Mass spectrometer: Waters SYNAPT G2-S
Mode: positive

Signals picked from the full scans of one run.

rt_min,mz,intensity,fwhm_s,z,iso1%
3.10,393.153,9.7e2,29,-,-
3.10,195.067,7.9e2,20,-,-
3.16,306.169,1.5e3,21,-,-
3.16,223.064,9.8e2,29,-,-
3.16,203.144,7.6e2,54,-,-
3.24,337.164,3.0e3,25,-,-
3.24,277.141,2.9e3,20,-,-
3.24,429.118,2.7e3,25,-,-
3.24,253.106,2.3e3,37,-,-
3.24,279.121,2.1e3,29,-,-
3.24,237.149,2.0e3,29,-,-
3.24,448.254,2.0e3,13,-,-
3.24,207.069,1.8e3,25,-,-
3.24,289.106,1.7e3,29,-,-
3.24,245.080,1.6e3,29,-,-
3.24,431.190,1.4e3,17,-,-
3.24,391.139,1.3e3,37,-,-
3.24,194.119,8.7e2,61,-,-
3.30,233.154,2.8e3,20,-,-
3.30,291.123,2.6e3,12,-,-
3.30,293.173,2.6e3,25,-,-
3.30,273.167,2.2e3,17,-,-
3.30,259.097,1.8e3,50,-,-
3.30,205.086,1.6e3,24,-,-
3.30,229.141,1.5e3,25,-,-
3.30,282.132,9.9e2,24,-,-
3.30,214.987,5.7e2,45,-,-
3.38,429.187,3.4e3,32,-,-
3.38,269.137,2.4e3,15,-,-
3.38,125.097,1.4e3,66,-,-
3.38,294.138,1.2e3,37,-,-
3.38,433.181,1.2e3,15,-,-
3.38,219.034,8.9e2,24,-,-
3.38,301.075,8.6e2,166,-,-
3.38,413.179,5.5e2,37,-,-
3.44,330.138,3.2e3,42,-,-
3.44,547.198,3.1e3,40,-,-
3.44,391.101,1.8e3,20,-,-
3.44,448.200,1.1e3,29,-,-
3.44,219.064,7.8e2,25,-,-
3.44,179.991,5.1e2,125,-,-
3.50,309.167,3.3e3,29,-,-
3.50,321.168,1.8e3,29,-,-
3.50,336.180,1.0e3,32,-,-
3.50,411.236,5.9e2,37,-,-
3.50,141.984,5.0e2,40,-,-
3.50,409.219,4.5e2,44,-,-
3.58,505.130,2.3e3,42,-,-
3.58,261.110,2.3e3,37,-,-
3.58,203.108,2.0e3,20,-,-
3.58,401.141,1.7e3,37,-,-
3.58,153.055,1.5e3,20,-,-
3.58,341.156,1.4e3,29,-,-
3.58,507.241,1.3e3,17,-,-
3.58,136.932,1.3e3,179,-,-
3.58,267.158,8.3e2,37,-,-
3.64,414.062,3.3e3,13,-,-
3.64,167.107,2.7e3,17,-,-
3.64,477.137,2.0e3,37,-,-
3.64,173.079,1.9e3,24,-,-
3.64,469.201,1.1e3,40,-,-
3.64,411.158,1.1e3,32,-,-
3.64,151.923,9.2e2,53,-,-
3.64,152.987,8.8e2,28,-,-
3.64,271.094,7.2e2,44,-,-
3.64,291.158,7.0e2,33,-,-
3.64,283.086,6.1e2,24,-,-
3.72,343.139,2.7e3,17,-,-
3.72,443.154,2.7e3,28,-,-
3.72,263.090,2.6e3,17,-,-
3.72,421.111,2.2e3,17,-,-
3.72,233.116,1.9e3,70,-,-
3.72,273.112,1.5e3,49,-,-
3.72,313.162,1.3e3,69,-,-
3.72,335.146,9.6e2,94,-,-
3.78,173.133,3.0e3,25,-,-
3.78,325.126,1.2e3,32,-,-
3.78,147.081,1.0e3,24,-,-
3.78,201.956,7.6e2,176,-,-
3.86,269.137,1.9e3,20,-,-
3.86,245.895,9.3e2,57,-,-
3.86,250.901,7.7e2,44,-,-
3.86,236.939,6.4e2,44,-,-
3.86,138.964,6.1e2,24,-,-
3.86,117.936,5.8e2,57,-,-
3.91,399.163,2.5e3,45,-,-
3.91,159.957,8.2e2,53,-,-
3.91,209.939,6.7e2,33,-,-
3.91,175.148,5.0e2,74,-,-
3.97,271.152,2.5e3,28,-,-
3.97,548.271,2.3e3,15,-,-
3.97,349.095,1.4e3,45,-,-
3.97,523.252,1.1e3,24,-,-
4.05,455.188,2.4e3,62,-,-
4.05,161.060,2.1e3,32,-,-
4.05,469.169,1.2e3,33,-,-
4.05,182.059,8.9e2,40,-,-
4.05,465.138,8.3e2,50,-,-
4.05,411.126,7.3e2,24,-,-
4.11,479.189,3.1e3,24,-,-
4.11,261.114,2.8e3,25,-,-
4.11,217.032,2.8e3,20,-,-
4.11,413.142,2.3e3,29,-,-
4.11,202.068,2.2e3,32,-,-
4.11,467.150,1.3e3,22,-,-
4.11,232.997,1.2e3,74,-,-
4.11,217.085,6.5e2,86,-,-
4.11,185.133,6.4e2,25,-,-
4.19,257.118,2.7e3,33,-,-
4.19,249.149,2.7e3,20,-,-
4.19,219.139,2.6e3,29,-,-
4.19,123.081,2.4e3,20,-,-
4.19,163.112,2.0e3,29,-,-
4.19,223.133,2.0e3,37,-,-
4.19,435.127,1.9e3,29,-,-
4.19,141.019,1.8e3,37,-,-
4.19,199.076,1.8e3,29,-,-
4.19,201.128,1.7e3,32,-,-
4.19,165.128,1.7e3,20,-,-
4.19,415.145,1.6e3,40,-,-
4.19,561.149,1.5e3,37,-,-
4.19,159.030,1.5e3,25,-,-
4.19,143.086,1.4e3,24,-,-
4.19,128.062,1.4e3,29,-,-
4.19,183.117,1.4e3,29,-,-
4.19,189.128,1.3e3,29,-,-
4.19,171.081,1.3e3,29,-,-
4.19,145.064,1.2e3,57,-,-
4.19,207.138,8.8e2,40,-,-
4.19,171.117,7.0e2,29,-,-
4.25,146.059,2.3e3,29,-,-
4.25,195.139,2.0e3,20,-,-
4.25,177.128,1.7e3,32,-,-
4.25,461.108,1.5e3,62,-,-
4.25,269.107,1.4e3,29,-,-
4.25,227.128,1.3e3,33,-,-
4.25,251.094,8.3e2,57,-,-
4.33,387.162,3.0e3,20,-,-
4.33,233.153,2.0e3,24,-,-
4.33,203.070,1.8e3,24,-,-
4.33,137.060,1.5e3,37,-,-
4.39,147.118,3.1e3,29,-,-
4.39,459.119,1.7e3,29,-,-
4.39,181.123,1.4e3,33,-,-
4.39,217.123,1.4e3,29,-,-
4.39,453.104,1.4e3,45,-,-
4.39,297.101,1.2e3,33,-,-
4.39,129.070,9.4e2,32,-,-
4.39,205.085,6.0e2,32,-,-
4.45,211.132,1.2e3,28,-,-
4.53,479.117,2.5e3,17,-,-
4.53,411.198,1.5e3,32,-,-
4.53,117.936,7.5e2,85,-,-
4.53,217.160,5.1e2,20,-,-
4.53,220.112,4.9e2,65,-,-
4.59,147.081,1.7e3,17,-,-
4.59,191.144,1.0e3,37,-,-
4.59,221.048,5.9e2,24,-,-
4.67,457.203,3.3e3,28,-,-
4.67,229.087,2.9e3,28,-,-
4.67,165.091,2.5e3,17,-,-
4.67,279.121,1.6e3,21,-,-
4.67,194.118,1.2e3,77,-,-
4.67,189.094,9.1e2,48,-,-
4.73,307.116,2.5e3,33,-,-
4.73,465.172,1.7e3,20,-,-
4.73,126.972,1.2e3,179,-,-
4.73,250.900,1.1e3,80,-,-
4.73,315.121,1.0e3,32,-,-
4.73,469.171,5.4e2,36,-,-
4.73,393.155,4.9e2,20,-,-
4.73,122.028,4.8e2,36,-,-
4.73,291.157,4.0e2,57,-,-
4.73,247.168,2.9e2,23,-,-
4.80,203.107,3.2e3,17,-,-
4.80,328.213,2.0e3,12,-,-
4.80,286.921,1.1e3,40,-,-
4.80,273.107,8.2e2,28,-,-
4.80,303.124,6.4e2,17,-,-
4.80,196.913,4.1e2,20,-,-
4.80,239.957,3.2e2,60,-,-
4.86,517.068,1.8e3,23,-,-
4.86,153.020,1.7e3,41,-,-
4.86,523.082,1.5e3,23,-,-
4.86,465.142,1.5e3,25,-,-
4.86,271.207,1.3e3,12,-,-
4.86,219.175,9.6e2,23,-,-
4.86,179.036,5.3e2,23,-,-
4.86,179.065,4.6e2,56,-,-
4.92,473.238,1.3e3,25,-,-
4.92,195.067,1.2e3,28,-,-
4.92,316.212,1.1e3,25,-,-
4.92,360.185,4.9e2,20,-,-
4.92,131.049,3.9e2,41,-,-
5.00,217.159,2.0e3,13,-,-
5.00,181.086,1.8e3,33,-,-
5.00,235.169,1.6e3,12,-,-
5.00,305.148,1.4e3,28,-,-
5.00,208.944,1.3e3,139,-,-
5.00,317.150,1.2e3,35,-,-
